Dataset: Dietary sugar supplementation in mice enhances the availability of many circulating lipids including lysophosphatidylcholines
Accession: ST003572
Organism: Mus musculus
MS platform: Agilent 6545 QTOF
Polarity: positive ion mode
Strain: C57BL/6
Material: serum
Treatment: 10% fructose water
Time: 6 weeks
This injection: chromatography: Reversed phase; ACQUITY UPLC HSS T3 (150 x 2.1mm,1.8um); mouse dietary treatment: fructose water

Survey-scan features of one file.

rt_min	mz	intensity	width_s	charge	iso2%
10.19	301.2	8.4e2	8	-	-
10.19	281.3	4.5e2	12	-	-
10.19	279.2	4.0e2	7	-	-
10.20	228.2	5.1e2	12	-	-
10.20	990.7	4.8e2	79	-	-
10.21	770.1	2.4e3	6	1	-
10.21	262.3	7.8e2	8	-	-
10.21	326.3	4.2e2	9	-	-
10.21	594.8	1.7e3	36	-	-
10.21	770.6	1.4e3	6	-	-
10.21	408.3	1.2e3	8	-	-
10.21	748.8	8.9e2	7	-	-
10.21	265.3	7.7e2	6	-	-
10.21	968.8	6.5e2	14	-	-
10.21	214.9	6.3e2	14	-	-
10.21	434.8	5.8e2	15	-	-
10.21	836.8	4.8e2	33	-	-
10.21	382.4	4.4e2	6	-	-
10.21	1144.7	4.4e2	11	-	-
10.21	924.8	3.7e2	17	-	-
10.21	587.5	3.7e2	5	-	-
10.21	362.3	3.5e2	5	-	-
10.22	396.9	2.0e3	228	-	-
10.22	792.8	8.1e2	13	-	-
10.22	266.2	3.5e2	4	-	-
10.23	302.2	5.2e2	7	-	-
10.23	412.9	4.7e2	31	-	-
10.24	256.3	2.6e3	12	1	-
10.24	280.3	1.8e3	11	-	-
10.24	278.2	4.8e2	8	-	-
10.24	451.3	4.0e2	5	-	-
10.24	390.9	3.6e2	4	-	-
10.25	306.3	1.5e3	5	-	-
10.25	404.4	7.1e2	5	-	-
10.25	814.8	6.4e2	140	-	-
10.25	610.8	4.7e2	15	-	-
10.25	236.9	4.6e2	20	-	-
10.25	632.8	4.2e2	8	-	-
10.25	1012.7	3.7e2	13	-	-
10.25	892.5	3.5e2	6	-	-
10.28	504.4	8.6e2	6	-	-
10.29	505.0	3.7e2	2	-	-
10.30	565.6	6.2e2	8	-	-
10.30	549.4	4.6e2	5	-	-
10.30	612.5	1.6e3	6	1	-
10.30	504.7	5.1e2	5	-	-
10.31	792.8	7.4e2	3	-	-
10.33	716.4	3.7e2	23	-	-
10.34	727.0	7.5e2	4	-	-
10.34	490.0	5.8e2	7	-	-
10.36	490.4	4.2e2	4	-	-
10.36	473.4	3.5e2	14	-	-
10.37	489.7	6.1e2	7	-	-
10.40	760.5	4.8e2	32	-	-
10.41	458.4	1.3e3	6	1	-
10.41	792.8	6.5e2	10	-	-
10.43	434.8	3.5e2	44	-	-
10.44	528.4	4.8e2	16	-	-
10.47	568.5	1.3e3	7	1	-
10.50	683.0	7.9e2	3	-	-
10.50	748.8	4.6e2	4	-	-
10.52	673.0	5.0e2	2	-	-
10.55	1345.0	4.4e2	4	1	-
10.57	592.6	6.5e2	7	-	-
10.57	571.9	3.6e2	6	-	-
10.58	293.3	7.4e2	6	-	-
10.58	683.0	7.0e2	2	-	-
10.60	591.6	1.4e3	8	-	-
10.61	354.3	8.0e2	4	-	-
10.61	1300.9	6.2e2	7	1	-
10.62	651.0	4.7e2	6	-	-
10.62	440.4	3.4e2	3	-	-
10.63	748.8	4.6e2	10	-	-
10.64	661.0	1.1e3	5	-	-
10.64	524.5	9.1e2	7	1	-
10.64	265.3	4.5e2	6	-	-
10.64	304.3	1.3e3	5	-	-
10.64	549.4	3.7e2	31	-	-
10.65	408.3	4.4e2	7	-	-
10.65	214.9	3.9e2	6	-	-
10.66	302.2	5.8e2	5	-	-
10.67	430.4	6.5e2	6	-	-
10.68	383.4	1.9e3	4	1	-
10.68	365.3	6.4e2	3	-	-
10.69	423.3	2.5e3	4	1	-
10.69	563.6	3.9e2	3	-	-
10.69	527.4	4.3e2	17	-	-
10.69	236.9	3.6e2	4	-	-
10.70	836.8	4.0e2	28	-	-
10.71	629.0	6.3e2	7	-	-
10.71	629.5	4.0e2	2	-	-
10.72	1256.9	9.4e2	6	1	-
10.73	804.5	3.8e2	70	-	-
10.74	760.5	4.3e2	80	-	-
10.75	473.4	3.5e2	3	-	-
10.76	458.4	4.1e2	6	-	-
10.80	606.9	9.3e2	5	-	-
10.80	716.4	3.7e2	22	-	-
10.81	1212.9	1.2e3	6	1	26
10.81	505.4	4.9e2	27	-	-
10.81	224.9	4.6e2	4	-	-
10.81	412.9	3.5e2	5	-	-
10.82	214.9	3.5e2	9	-	-
10.83	607.4	4.6e2	6	-	-
10.84	480.4	6.2e2	5	-	-
10.84	748.7	3.8e2	6	-	-
10.89	584.9	7.4e2	8	-	-
10.89	1168.9	1.6e3	6	1	-
10.90	585.4	5.5e2	6	-	-
10.90	1012.7	4.4e2	18	-	-
10.90	682.0	3.4e2	15	-	-
10.91	484.4	3.4e2	3	-	-
10.93	792.8	6.7e2	40	-	-
10.93	748.8	4.1e2	8	-	-
10.94	311.3	2.4e3	8	-	-
10.94	591.6	3.7e2	7	-	-
10.96	858.7	3.4e2	14	-	-
10.97	619.6	4.2e2	4	-	-
10.98	412.5	3.8e2	5	-	-
11.00	298.3	2.0e3	7	-	-
11.01	1124.8	2.2e3	7	1	24
11.01	562.9	8.9e2	5	-	-
11.01	563.4	8.1e2	5	-	-
11.02	456.8	4.5e2	91	-	-
11.02	748.8	4.4e2	8	-	-
11.03	299.3	4.4e2	6	-	-
11.07	276.3	6.4e2	7	-	-
11.07	236.9	3.6e2	12	-	-
11.08	541.4	4.4e2	6	-	-
11.08	704.5	3.9e2	15	-	-
11.08	716.4	3.7e2	9	-	-
11.09	319.3	8.3e2	5	-	-
11.09	412.5	3.8e2	5	-	-
11.10	358.3	5.1e2	5	-	-
11.13	540.9	8.6e2	6	-	-
11.14	214.9	3.7e2	4	-	-
11.14	224.9	3.5e2	8	-	-
11.18	628.2	1.8e3	5	1	-
11.18	371.1	7.8e2	6	-	-
11.18	630.2	7.1e2	6	1	-
11.18	655.2	3.7e2	4	-	-
11.19	528.9	5.3e2	7	-	-
11.20	518.9	8.5e2	6	-	-
11.21	681.5	4.5e2	13	-	-
11.21	593.9	3.8e2	11	-	-
11.22	582.5	4.8e2	6	-	-
11.23	519.4	6.1e2	6	-	-
11.23	723.6	5.3e2	7	1	-
11.23	440.4	4.0e2	4	-	-
11.24	412.9	3.7e2	19	-	-
11.31	440.5	4.4e2	5	-	-
11.32	496.9	8.8e2	5	-	-
11.32	497.4	6.5e2	5	-	-
11.32	848.5	3.9e2	89	-	-
11.32	792.8	5.3e2	4	-	-
11.33	340.4	6.5e2	17	-	-
11.33	616.0	4.4e2	7	-	-
11.33	990.7	4.0e2	4	-	-
11.37	440.5	5.5e2	4	-	-
11.37	401.3	3.8e2	9	-	-
11.41	593.9	3.8e2	10	-	-
11.42	336.3	1.5e3	16	-	-
11.43	792.8	5.1e2	4	-	-
11.44	483.9	2.3e3	6	-	-
11.44	475.4	4.2e2	6	-	-
11.46	660.8	5.4e2	127	-	-
11.46	682.8	4.2e2	35	-	-
11.47	484.4	1.1e3	7	-	-
11.47	990.7	3.9e2	21	-	-
11.47	792.8	5.3e2	3	-	-
11.47	337.3	5.0e2	10	-	-
11.47	968.8	3.5e2	26	-	-
11.48	440.5	8.6e2	7	-	-
11.48	474.9	7.9e2	7	-	-
11.50	461.3	5.4e2	5	-	-
11.50	434.8	4.4e2	21	-	-
11.51	616.0	3.4e2	4	-	-
11.52	792.8	4.9e2	6	-	-
11.52	892.5	3.8e2	9	-	-
11.52	441.5	4.6e2	11	-	-
11.52	836.8	4.1e2	82	-	-
11.53	526.4	1.6e3	5	1	-
11.53	660.7	5.5e2	23	-	-
11.54	540.5	7.9e2	5	-	-
11.54	236.9	4.4e2	7	-	-
11.55	638.8	8.0e2	214	-	-
11.55	456.4	4.7e2	5	-	-
11.55	716.4	3.8e2	20	-	-
11.56	452.9	5.9e2	7	-	-
11.56	439.3	3.5e2	5	-	-
11.57	461.4	2.7e3	6	1	-
11.57	461.9	1.1e3	6	-	-
11.58	479.4	8.5e2	6	-	-
11.58	654.8	3.4e2	3	-	-
11.60	413.3	2.4e3	6	1	-
11.60	458.4	2.0e3	7	1	-
11.61	478.4	2.5e3	6	-	-
11.61	391.3	1.6e3	7	1	-
11.61	492.4	7.9e2	7	1	-
11.61	429.2	4.3e2	5	-	-
11.61	704.5	3.5e2	6	-	-
11.63	792.8	4.7e2	12	-	-
11.67	862.7	9.8e2	6	-	-
11.68	430.8	4.1e2	3	-	-
11.70	439.9	4.3e2	3	-	-
11.71	324.3	1.0e3	6	-	-
11.71	616.8	1.0e3	265	-	-
11.71	439.4	6.8e2	6	-	-
11.71	716.4	3.4e2	3	-	-
11.72	892.5	3.7e2	4	-	-
11.76	804.5	4.6e2	29	-	-
11.77	434.8	4.2e2	18	-	-
11.83	537.4	5.4e2	7	-	-
11.84	472.4	1.0e3	6	1	-
11.84	259.2	8.7e2	5	-	-
11.84	792.8	4.2e2	3	-	-
11.84	337.3	4.1e2	6	-	-
11.85	409.3	9.4e2	6	-	-
11.86	372.3	1.8e3	6	1	-
11.86	536.4	1.2e3	6	-	-
11.86	388.3	8.1e2	5	-	-
11.86	818.6	7.8e2	7	-	-
11.89	336.3	1.3e3	11	-	-
11.89	792.8	5.2e2	8	-	-
11.91	760.5	4.2e2	33	-	-
11.92	528.4	4.4e2	23	-	-
12.00	724.6	4.5e2	5	-	-
12.01	505.4	3.7e2	9	-	-
12.02	362.3	4.3e2	3	-	-
12.03	723.6	8.1e2	7	-	-
12.05	660.8	5.3e2	34	-	-
12.05	593.4	3.5e2	8	-	-
12.06	582.4	5.0e2	6	-	-
12.08	339.3	4.9e2	18	-	-
12.09	484.4	3.9e2	19	-	-
12.09	596.4	3.4e2	3	-	-
12.11	474.4	4.9e2	9	-	-
12.17	325.3	4.1e2	4	-	-
12.17	892.5	3.5e2	3	-	-
12.18	458.4	9.7e2	7	-	-
12.18	440.4	3.6e2	3	-	-
12.20	1094.8	9.9e2	3	-	-
12.20	792.8	5.1e2	13	-	-
12.23	1094.6	8.4e2	10	-	-
12.23	434.8	3.9e2	14	-	-
12.24	682.8	4.4e2	114	-	-
12.24	528.4	3.6e2	4	-	-
12.25	1094.8	9.0e2	14	-	-
12.25	792.8	4.7e2	7	-	-
12.25	1095.0	7.9e2	14	-	-
12.25	1095.3	6.2e2	17	-	-
12.25	1095.5	5.7e2	14	-	-
12.25	880.7	3.8e2	5	-	-
12.26	214.9	4.4e2	12	-	-
12.26	848.5	4.4e2	21	-	-
12.29	571.4	4.1e2	11	-	-
12.30	576.2	3.5e2	3	-	-
12.30	892.5	3.5e2	14	-	-
12.30	660.5	3.5e2	7	-	-
12.32	711.4	2.0e3	2	-	-
12.32	473.2	9.9e2	5	-	-
12.32	679.4	6.7e2	10	-	-
12.32	716.4	4.2e2	8	-	-
12.34	695.4	1.5e3	6	-	-
12.34	712.4	4.0e2	2	-	-
12.35	902.6	8.6e2	6	1	-
12.36	1279.6	9.2e2	4	1	-
12.36	819.3	5.3e2	6	-	-
12.37	1258.6	1.9e3	4	1	30
12.37	1241.6	9.9e2	4	1	-
12.37	750.5	9.9e2	6	1	-
12.37	726.4	4.2e2	2	-	-
12.37	696.4	3.5e2	4	-	-
12.38	565.2	8.6e2	5	-	-
12.38	680.4	7.8e2	7	1	-
12.38	841.2	5.9e2	6	-	-
12.40	725.4	2.1e3	2	1	-
12.40	792.8	4.6e2	10	-	-
12.44	290.3	5.4e2	9	-	-
12.45	456.8	4.4e2	10	-	-
12.46	434.8	3.9e2	6	-	-
12.47	642.5	4.0e2	4	-	-
12.49	848.5	4.4e2	21	-	-
12.49	836.8	4.4e2	6	-	-
12.49	224.9	3.5e2	16	-	-
12.50	804.5	4.7e2	64	-	-
12.50	880.7	3.7e2	8	-	-
12.53	716.4	4.1e2	10	-	-
12.54	660.6	4.6e2	16	-	-
12.57	760.5	4.3e2	19	-	-
12.63	385.2	4.6e2	5	-	-
12.64	593.6	7.5e2	2	-	-
12.65	712.5	7.3e2	5	1	-
12.65	876.5	3.6e2	3	-	-
12.66	642.4	1.0e3	5	-	-
12.67	408.3	8.9e2	8	-	-
12.67	456.8	4.7e2	9	-	-
12.67	669.4	4.6e2	6	-	-
12.67	610.8	3.5e2	4	-	-
12.68	256.3	1.9e3	8	1	-
12.68	623.6	1.8e3	4	1	-
12.68	421.3	6.5e2	6	-	-
12.68	356.4	5.6e2	5	-	-
12.68	473.3	4.5e2	4	-	-
12.68	836.8	4.4e2	11	-	-
12.68	412.9	4.3e2	6	-	-
12.68	257.2	3.9e2	6	-	-
12.68	391.2	3.7e2	3	-	-
12.68	645.6	2.3e3	4	1	-
12.68	418.9	1.8e3	56	-	-
12.68	593.6	7.1e2	8	-	-
12.68	615.6	6.0e2	6	-	-
12.68	643.4	4.5e2	3	-	-
12.68	484.4	4.4e2	9	-	-
12.68	621.3	4.1e2	7	-	-
12.68	440.4	3.7e2	5	-	-
12.69	202.9	1.2e3	19	-	-
12.69	457.3	7.2e2	4	-	-
12.69	214.9	6.3e2	5	-	-
12.69	350.3	5.8e2	4	-	-
12.69	968.8	4.3e2	6	-	-
12.70	435.3	1.3e3	5	1	-
12.70	302.2	6.1e2	7	-	-
12.70	434.8	5.8e2	8	-	-
12.70	329.2	5.7e2	6	-	-
12.70	858.7	4.7e2	11	-	-
12.70	643.3	4.1e2	8	-	-
12.70	323.2	4.0e2	4	-	-
12.70	876.5	3.9e2	4	-	-
12.70	876.2	3.5e2	3	-	-
12.70	654.8	3.4e2	6	-	-
12.71	792.8	5.9e2	9	-	-
12.71	307.3	5.1e2	4	-	-
12.72	594.8	1.3e3	8	-	-
12.72	276.3	7.1e2	6	-	-
12.72	236.9	6.0e2	9	-	-
12.72	1095.2	5.5e2	7	-	-
12.72	383.3	3.9e2	6	-	-
12.72	266.2	3.6e2	5	-	-
12.72	505.4	3.6e2	8	-	-
12.73	283.3	2.2e3	15	-	-
12.73	284.3	1.5e3	7	-	-
12.73	280.3	1.3e3	9	1	-
12.73	671.6	9.9e2	3	1	-
12.73	1095.4	5.0e2	5	-	-
12.73	716.4	3.8e2	2	-	-
12.73	632.8	3.7e2	6	-	-
12.73	440.9	1.4e3	237	-	-
12.74	638.8	7.6e2	75	-	-
12.74	1094.9	7.0e2	11	-	-
12.74	660.8	5.6e2	21	-	-
12.74	419.3	3.7e2	6	-	-
12.75	649.7	2.6e3	3	1	11
12.76	376.3	1.7e3	12	1	-
12.78	617.6	5.5e2	10	-	-
12.78	552.5	1.5e3	2	-	-
12.80	536.4	9.9e2	6	-	-
12.80	223.2	5.1e2	7	-	-
12.81	552.5	2.0e3	5	1	-
12.81	199.2	7.2e2	8	-	-
12.81	255.3	6.4e2	8	-	-
12.81	265.3	6.2e2	10	-	-
12.81	165.2	3.8e2	3	-	-
12.82	341.4	2.0e3	7	-	-
12.82	153.1	9.6e2	6	-	-
12.82	163.1	8.6e2	3	-	-
12.82	181.2	7.5e2	5	-	-
12.82	205.2	5.8e2	8	-	-
12.82	237.2	4.6e2	6	-	-
12.83	296.3	2.6e3	7	1	-
12.83	679.7	1.1e3	6	-	-
12.83	209.2	7.0e2	7	-	-
12.83	167.1	6.7e2	8	-	-
12.83	251.2	6.3e2	7	-	-
12.83	191.2	5.1e2	7	-	-
12.84	304.3	9.2e2	8	-	-
12.84	227.2	7.8e2	7	-	-
12.84	177.2	7.3e2	7	-	-
12.84	537.4	5.7e2	7	-	-
12.84	247.2	4.6e2	2	-	-
12.85	195.2	7.5e2	6	-	-
12.85	514.3	6.8e2	7	-	-
12.85	760.5	3.4e2	10	-	-
12.85	836.8	3.4e2	3	-	-
12.86	219.2	3.7e2	5	-	-
12.86	422.3	3.6e2	2	-	-
12.86	233.2	3.6e2	3	-	-
12.86	151.1	3.5e2	6	-	-
12.87	593.6	4.3e2	7	-	-
12.88	242.9	2.1e3	141	-	-
12.88	224.9	4.2e2	10	-	-
12.89	716.4	3.5e2	14	-	-
12.93	290.3	8.1e2	13	-	-
12.94	411.4	5.9e2	5	-	-
12.94	451.4	4.9e2	6	-	-
12.94	528.4	4.7e2	50	-	-
12.95	848.5	4.1e2	19	-	-
13.03	508.5	1.0e3	6	1	-
13.03	513.4	4.8e2	5	-	-
13.04	616.5	3.8e2	42	-	-
